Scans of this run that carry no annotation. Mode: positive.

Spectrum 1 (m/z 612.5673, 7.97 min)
+++ [> 33 %]: 595.478
++ [8–33 %]: 133.086 177.112 313.307 357.335 371.227 596.481 597.484
+ [≤ 8 %]: 117.091 131.070 179.130 221.137 222.142 225.257 269.284 309.190 314.309 358.339 372.226 507.427 551.455 598.489

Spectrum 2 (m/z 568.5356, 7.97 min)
+++ [> 33 %]: 551.453
++ [8–33 %]: 133.086 177.110 313.309 327.202 357.342 552.454
+ [≤ 8 %]: 127.144 169.051 221.137 222.137 226.265 265.163 267.202 283.174 328.202 329.214 358.344 401.368 464.401 507.422 553.453

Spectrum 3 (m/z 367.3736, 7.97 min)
+++ [> 33 %]: 365.135
++ [8–33 %]: 145.102 159.117
+ [≤ 8 %]: 95.087 105.067 115.054 130.074 135.117 144.091 146.104 147.117 157.099 161.134 175.147 187.146 199.150 201.164 227.184 241.193 243.096 247.244 259.247

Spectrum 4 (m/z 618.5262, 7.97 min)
+++ [> 33 %]: 411.364 615.510 616.469 616.558
++ [8–33 %]: 97.087 109.064 115.082 116.082 131.086 151.070 215.138 219.211 237.224 255.229 281.244 287.201 327.139 395.798 467.370 489.361 598.479 613.890

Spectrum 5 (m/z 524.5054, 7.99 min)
+++ [> 33 %]: 507.424
++ [8–33 %]: 133.086 177.113 283.174 313.309 357.337 508.429 509.432
+ [≤ 8 %]: 178.115 221.138 225.257 239.151 265.168 269.283 284.178 314.311 358.341 419.380 463.399 510.440

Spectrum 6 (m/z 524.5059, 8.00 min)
+++ [> 33 %]: 507.425
++ [8–33 %]: 133.086 177.112 283.176 313.311 508.430
+ [≤ 8 %]: 221.139 225.258 265.165 284.178 314.313 357.334 463.400 509.432

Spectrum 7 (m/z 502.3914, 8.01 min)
+++ [> 33 %]: 405.355
++ [8–33 %]: 119.086 195.127 208.029 229.111 299.297 406.359 499.420
+ [≤ 8 %]: 127.038 133.083 139.079 186.131 217.105 409.386 411.912 465.376

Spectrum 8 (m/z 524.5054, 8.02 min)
+++ [> 33 %]: 507.424 508.428
++ [8–33 %]: 133.085 177.111 283.175 313.311 509.430
+ [≤ 8 %]: 113.134 117.090 155.177 221.138 225.255 239.150 265.165 284.180 357.335 358.342 419.371 463.395

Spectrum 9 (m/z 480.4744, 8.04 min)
+++ [> 33 %]: 463.400
++ [8–33 %]: 133.086 239.150 464.402
+ [≤ 8 %]: 111.118 141.163 177.113 221.137 225.259 269.284 313.311 357.339 465.405

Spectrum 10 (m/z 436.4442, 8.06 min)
+++ [> 33 %]: 195.122 419.373
++ [8–33 %]: 133.085 177.112 420.375
+ [≤ 8 %]: 134.088 151.092 196.126 269.284 313.311 314.317 357.334 421.376

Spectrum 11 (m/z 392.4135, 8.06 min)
+++ [> 33 %]: 151.097 375.346 376.348
++ [8–33 %]: 133.085 313.309
+ [≤ 8 %]: 97.098 107.086 111.116 114.137 120.075 130.084 135.098 141.160 152.099 153.102 155.183 156.179 195.120 225.257 269.282 335.904 377.352

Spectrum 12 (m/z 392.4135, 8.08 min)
+++ [> 33 %]: 151.096 375.346 376.350
++ [8–33 %]: 111.117 133.087 313.313
+ [≤ 8 %]: 125.129 134.089 134.106 149.145 157.104 159.111 169.198 177.968 183.213 184.119 259.046 269.267 287.278 291.187 341.256 377.346

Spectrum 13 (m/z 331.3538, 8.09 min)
+++ [> 33 %]: 149.059
++ [8–33 %]: 105.034 150.063
+ [≤ 8 %]: 97.063 106.040 107.070 127.110 151.062 158.994 288.195 295.194 314.282

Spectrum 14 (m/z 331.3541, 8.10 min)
+++ [> 33 %]: 149.059
++ [8–33 %]: 105.033 150.064
+ [≤ 8 %]: 106.035 107.072 137.144 160.119 173.126 213.185 311.195

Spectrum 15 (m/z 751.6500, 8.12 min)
+++ [> 33 %]: 100.093 115.116 117.093 173.153 233.168 335.751 346.159 365.141 386.279 407.265 742.974 744.156 746.115 747.495 747.535 747.968 748.047 748.547 748.586 749.013 749.404 750.008

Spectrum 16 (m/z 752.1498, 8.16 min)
+++ [> 33 %]: 115.113 117.091 173.152 185.135 227.162 233.173 327.766 347.276 357.121 367.792 371.247 395.367 405.329 485.353 660.423 717.544 743.550 744.894 749.420 750.475 750.545 750.587

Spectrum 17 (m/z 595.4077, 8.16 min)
+++ [> 33 %]: 515.391
++ [8–33 %]: 125.098 159.112 195.144 255.223 261.181 275.175 297.241 313.359 316.199 335.773 360.907 365.138 421.359 424.329 516.395 517.409 592.885
+ [≤ 8 %]: 137.093 337.093 512.428 563.476

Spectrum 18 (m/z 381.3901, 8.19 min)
+++ [> 33 %]: 109.101 117.071 133.101 137.130 139.150 145.100 147.117 159.116 160.119 185.134 201.162 227.176 255.207 261.255 273.253
++ [8–33 %]: 143.081 161.130 175.145 187.143 213.167 285.255 299.268

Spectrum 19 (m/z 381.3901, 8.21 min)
+++ [> 33 %]: 111.118 117.069 129.072 131.061 131.084 133.102 145.101 146.104 157.101 159.116 165.165 203.185 213.161 234.223 261.253 287.268 315.301
++ [8–33 %]: 129.889 143.089 311.195 316.309 347.329

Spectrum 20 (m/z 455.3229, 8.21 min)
+++ [> 33 %]: 105.026 112.086 141.121 147.120 151.072 165.088 178.090 179.001 212.147 215.109 227.126 277.217 408.338 413.379 434.800 452.354 453.153 453.320

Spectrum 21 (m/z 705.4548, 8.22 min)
+++ [> 33 %]: 365.136 585.438
++ [8–33 %]: 195.060 239.091 265.104 366.138 586.436 626.452
+ [≤ 8 %]: 135.077 183.100 225.060 244.124 265.149 283.191 287.157 366.176 433.217 452.874 500.321 515.394 601.418 604.437

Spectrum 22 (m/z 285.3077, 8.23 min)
+++ [> 33 %]: 97.103 107.086 109.106 111.116 115.078 117.092 118.096 121.097 129.096 131.100 149.138 151.116 153.128 153.169 163.148 173.153 195.180 197.009 229.212 245.013 253.150 283.148

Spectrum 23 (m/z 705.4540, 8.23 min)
+++ [> 33 %]: 365.136 585.431
++ [8–33 %]: 142.936 184.102 207.081 241.033 265.097 283.112 309.121 323.099 338.195 343.160 366.256 405.295 586.439 587.424 603.443 604.450 605.451 625.499 703.437 703.502

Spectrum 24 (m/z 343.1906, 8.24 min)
+++ [> 33 %]: 163.076
++ [8–33 %]: 105.033 163.020 164.079 169.121 279.220 281.885
+ [≤ 8 %]: 123.003 177.118 240.231 293.211 341.237

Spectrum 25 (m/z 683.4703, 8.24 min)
+++ [> 33 %]: 603.442 604.448
++ [8–33 %]: 213.117 233.183 237.178 337.097 338.113 350.166 365.132 366.140 375.219 409.398 559.417 581.452 605.455 681.487
+ [≤ 8 %]: 160.116 279.157 309.200 339.118 339.247 560.418

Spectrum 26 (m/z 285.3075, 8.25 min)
+++ [> 33 %]: 131.104 145.122 201.184 265.256 283.156
++ [8–33 %]: 95.085 97.093 103.078 111.122 121.114 127.141 135.112 157.121 158.811 168.142 205.177 209.158 209.192 214.808 215.231 229.169 267.280

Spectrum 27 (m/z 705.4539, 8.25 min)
+++ [> 33 %]: 239.085 365.136 585.434 586.437
++ [8–33 %]: 111.040 163.068 184.008 227.063 309.131 344.158 366.135 453.370 472.361 513.860 541.417 584.428 603.436 604.447 605.446 663.470 703.376 703.594

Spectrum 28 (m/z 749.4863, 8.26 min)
+++ [> 33 %]: 115.113 173.153 233.172 270.227 299.237 629.463 630.467 648.476 649.485
++ [8–33 %]: 133.088 159.139 231.198 239.083 269.720 272.191 301.714 356.780 405.327 541.395 647.463 745.535 747.565

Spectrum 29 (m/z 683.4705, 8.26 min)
+++ [> 33 %]: 603.444 604.448
++ [8–33 %]: 365.137 366.141 509.368 605.448
+ [≤ 8 %]: 109.106 116.078 153.090 193.124 204.147 278.165 336.998 337.110 369.150 397.210 415.234 441.325 533.401 599.489 616.455 639.508

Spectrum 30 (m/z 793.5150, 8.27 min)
+++ [> 33 %]: 283.118 673.490 674.492 691.490 692.499 693.498 790.578 791.566
++ [8–33 %]: 107.084 197.031 197.073 325.240 337.104 378.975 453.327 454.767 455.348 503.301 629.476 789.534 790.675 791.678

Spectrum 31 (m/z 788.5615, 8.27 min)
+++ [> 33 %]: 691.499 692.496
++ [8–33 %]: 365.136 673.491
+ [≤ 8 %]: 117.087 173.155 231.184 241.055 261.111 269.250 319.172 325.200 327.197 361.266 444.275 462.359 687.537 688.516 693.500 769.574 786.581 788.557

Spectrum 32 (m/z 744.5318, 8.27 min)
+++ [> 33 %]: 647.469 648.472
++ [8–33 %]: 115.112 173.151 175.135 243.171 298.735 365.138 405.322 629.456 649.473
+ [≤ 8 %]: 133.086 169.108 214.157 215.155 233.172 269.717 272.187 284.816 299.263 301.175 463.360

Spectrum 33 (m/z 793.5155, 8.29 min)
+++ [> 33 %]: 136.948 149.053 209.114 221.164 253.254 265.110 277.151 283.148 283.251 310.290 337.110 477.267 582.108 673.488 674.487 691.509 692.496 694.500 713.538 714.545 791.548 791.597

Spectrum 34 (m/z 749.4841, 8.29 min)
+++ [> 33 %]: 115.111 117.090 173.154 174.160 214.155 231.198 233.175 269.723 272.198 366.134 405.318 629.460 649.492 743.043
++ [8–33 %]: 133.101 200.859 232.185 241.194 270.717 357.782 444.342 744.070

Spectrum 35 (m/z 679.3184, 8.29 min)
+++ [> 33 %]: 337.106 365.136
++ [8–33 %]: 338.110 366.137
+ [≤ 8 %]: 97.104 117.091 137.107 161.091 191.021 240.166 255.159 279.230 283.268 297.247 297.971 339.100 471.363 647.462 661.987 674.043 676.326 676.626

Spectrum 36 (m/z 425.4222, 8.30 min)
+++ [> 33 %]: 109.100 123.118 136.119 143.070 175.151 177.164 189.163 191.175 203.181 205.191 206.200 207.173 217.195 219.207 231.214 245.225 267.269 271.243 297.260 329.284 407.364 423.341

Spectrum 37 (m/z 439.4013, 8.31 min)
+++ [> 33 %]: 105.031 107.084 109.100 133.097 135.078 149.095 150.062 163.077 163.107 189.157 199.147 255.230
++ [8–33 %]: 91.053 95.089 105.069 138.095 147.124 149.071 191.145 257.240 261.258 301.221

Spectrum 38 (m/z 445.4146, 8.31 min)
+++ [> 33 %]: 443.277
++ [8–33 %]: 411.354 427.357
+ [≤ 8 %]: 95.087 97.063 99.117 105.069 109.068 119.090 137.130 139.154 152.068 162.107 178.095 191.111 203.179 228.185 261.265 299.273 410.331 412.376 429.370

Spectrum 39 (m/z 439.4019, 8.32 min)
+++ [> 33 %]: 149.058 255.233 256.233
++ [8–33 %]: 91.053 92.916 103.049 105.033 107.085 109.103 119.092 125.098 133.102 147.116 149.095 170.110 173.131 191.172 201.168 213.118 259.199 334.269 338.265

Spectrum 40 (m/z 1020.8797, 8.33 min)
+++ [> 33 %]: 117.091 155.139 192.152 211.094 231.194 231.204 289.243 290.234 309.216 310.283 338.240 347.284 443.273 463.218 466.343 508.357 602.440 631.497 668.047 717.526 811.594 1017.726

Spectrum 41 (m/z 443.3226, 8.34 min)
+++ [> 33 %]: 440.361 441.335
++ [8–33 %]: 91.059 105.069 109.097 145.101 174.108 179.142 187.074 250.194 253.972 299.142 305.125 343.261 359.325 393.353 408.344 423.370 427.360

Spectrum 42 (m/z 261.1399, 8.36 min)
+++ [> 33 %]: 166.132 209.150 225.108 235.924 259.090 259.125

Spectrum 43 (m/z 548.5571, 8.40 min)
+++ [> 33 %]: 107.092 109.106 119.090 121.100 131.084 133.083 135.116 139.074 201.119 223.206 231.048 243.940 285.837 292.263 295.231 300.284 310.280 337.228 375.349 477.275 531.383 541.926

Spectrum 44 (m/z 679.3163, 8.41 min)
+++ [> 33 %]: 337.105 365.134
++ [8–33 %]: 338.111 366.137
+ [≤ 8 %]: 117.096 145.031 207.098 238.094 283.298 327.226 339.109 367.143 379.232 383.124 388.780 562.427 587.484 625.462 652.308 659.486 676.551 677.454

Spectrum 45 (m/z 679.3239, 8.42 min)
+++ [> 33 %]: 337.103 365.136
++ [8–33 %]: 338.104 366.139 367.140
+ [≤ 8 %]: 110.101 142.087 163.076 211.057 233.168 253.206 283.312 304.937 343.154 359.280 361.256 365.093 445.336 481.248 509.475 675.511 676.466

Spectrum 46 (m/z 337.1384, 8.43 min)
+++ [> 33 %]: 114.086 121.099 135.114 142.125 149.065 149.138 163.084 163.147 181.189 211.881 233.232 240.231 277.260 303.300 303.342 314.219 321.315 335.183 335.217 335.255
++ [8–33 %]: 109.100 197.193

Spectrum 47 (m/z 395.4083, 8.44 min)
+++ [> 33 %]: 105.069 109.099 119.089 130.076 133.101 145.100 146.104 147.116 159.116 173.134 201.162 203.179 213.159 227.178 255.211 329.316
++ [8–33 %]: 97.061 111.120 123.120 139.152 163.143 165.159

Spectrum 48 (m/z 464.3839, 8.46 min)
+++ [> 33 %]: 149.060 281.247
++ [8–33 %]: 105.033 150.062 211.094 225.165 237.222 282.250 419.370
+ [≤ 8 %]: 107.080 119.962 121.097 133.102 151.065 193.124 219.223 237.012 263.229 284.260 427.307 447.390 449.331

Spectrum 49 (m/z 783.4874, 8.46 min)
+++ [> 33 %]: 337.105 469.290 470.295
++ [8–33 %]: 330.247 338.107 339.109 365.138 393.302 471.297
+ [≤ 8 %]: 133.088 145.101 163.117 188.073 211.144 225.039 267.153 270.907 329.250 416.826 472.889 644.445 781.583

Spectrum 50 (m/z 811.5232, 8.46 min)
+++ [> 33 %]: 365.136 469.292
++ [8–33 %]: 119.083 366.141 470.299
+ [≤ 8 %]: 99.079 111.040 111.111 133.099 135.082 145.072 245.162 335.248 337.111 378.345 385.233 397.342 421.317 469.156 485.265 789.458 808.660

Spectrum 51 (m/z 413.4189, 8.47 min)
+++ [> 33 %]: 395.366 396.365
++ [8–33 %]: 105.073 131.085 137.133 147.116 157.102 159.116 161.133 173.134 177.127 185.151 187.147 199.150 201.162 241.192 247.246 273.220 397.375 411.358
+ [≤ 8 %]: 95.086 145.099

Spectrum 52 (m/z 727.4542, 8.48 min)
+++ [> 33 %]: 337.105 338.108
++ [8–33 %]: 117.087 270.711 298.283 327.272 339.301 367.288 383.307 459.375 481.419 602.484 709.624 724.452 725.562
+ [≤ 8 %]: 149.138 193.082 340.111 389.282 391.246 418.219 712.588

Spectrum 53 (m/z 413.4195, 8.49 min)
+++ [> 33 %]: 109.064 177.126 395.366 396.368 411.361
++ [8–33 %]: 109.102 133.101 145.101 159.115 161.133 163.151 173.137 175.152 201.166 205.161 231.173 247.246 255.211 287.274 297.252 301.139 411.303

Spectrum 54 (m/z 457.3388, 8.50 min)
+++ [> 33 %]: 117.065 135.112 141.112 149.060 224.214 269.260 285.253 301.226 326.870 372.308 381.274 415.361 416.253 416.351 454.405 455.193

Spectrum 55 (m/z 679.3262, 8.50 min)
+++ [> 33 %]: 337.104 365.136
++ [8–33 %]: 338.111 366.136 367.136
+ [≤ 8 %]: 133.104 175.131 199.107 232.113 249.245 283.256 289.141 292.719 336.192 337.206 339.108 365.005 365.929 379.245 430.354 663.448 676.634

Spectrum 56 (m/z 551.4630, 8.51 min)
+++ [> 33 %]: 115.112 173.157 295.228 298.750 539.915 540.408 540.913 542.386 542.886 548.435 548.494 548.930 549.430 549.501 549.926
++ [8–33 %]: 117.090 193.149 272.196 272.697 329.261 347.288 543.394

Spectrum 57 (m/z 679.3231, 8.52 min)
+++ [> 33 %]: 337.104 365.136
++ [8–33 %]: 338.112 366.138
+ [≤ 8 %]: 116.086 116.114 175.146 189.113 199.141 210.823 231.198 243.133 275.194 276.873 339.106 339.192 377.250 662.478 675.506 676.491 677.467 677.506

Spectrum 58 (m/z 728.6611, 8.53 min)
+++ [> 33 %]: 191.183 257.917 337.106 338.111 459.290 570.476 711.564 712.576
++ [8–33 %]: 108.088 177.116 196.142 221.145 232.134 243.180 283.161 298.733 309.206 351.214 362.741 369.230 709.534 713.594

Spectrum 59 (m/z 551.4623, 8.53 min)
+++ [> 33 %]: 173.153 185.132 540.411 542.391 542.892 548.421 548.475 548.932 549.431 549.470
++ [8–33 %]: 115.112 117.092 214.162 270.225 272.197 298.732 347.282 371.250 539.918 540.923 541.402 549.928

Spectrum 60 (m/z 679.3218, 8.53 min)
+++ [> 33 %]: 337.104 365.135
++ [8–33 %]: 338.106 366.138
+ [≤ 8 %]: 95.087 101.062 117.070 159.129 195.046 243.096 275.188 283.271 291.234 330.239 335.230 339.119 359.948 365.070 367.137 369.332 375.866 461.355

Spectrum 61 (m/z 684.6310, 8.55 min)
+++ [> 33 %]: 667.533 668.540
++ [8–33 %]: 115.112 121.060 131.071 133.087 173.154 222.141 243.149 286.201 299.745 309.187 337.109 339.121 341.343 365.133 366.139 465.275 523.469 666.633 669.546 681.555

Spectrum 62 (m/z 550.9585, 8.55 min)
+++ [> 33 %]: 539.914 540.417 542.393 542.896 548.426
++ [8–33 %]: 115.114 117.090 131.129 137.137 173.152 232.205 242.223 270.219 298.745 300.294 301.327 337.112 504.359 540.916 543.386 548.923 549.432

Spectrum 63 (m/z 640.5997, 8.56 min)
+++ [> 33 %]: 133.085 371.227 623.508 624.519
++ [8–33 %]: 124.073 229.108 230.154 233.223 235.097 250.200 251.280 259.241 265.165 283.265 297.240 307.267 309.185 309.277 375.261 385.364 612.871 637.542

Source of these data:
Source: Homo sapiens
MS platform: maXis
Sample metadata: material: skin swab
Dataset: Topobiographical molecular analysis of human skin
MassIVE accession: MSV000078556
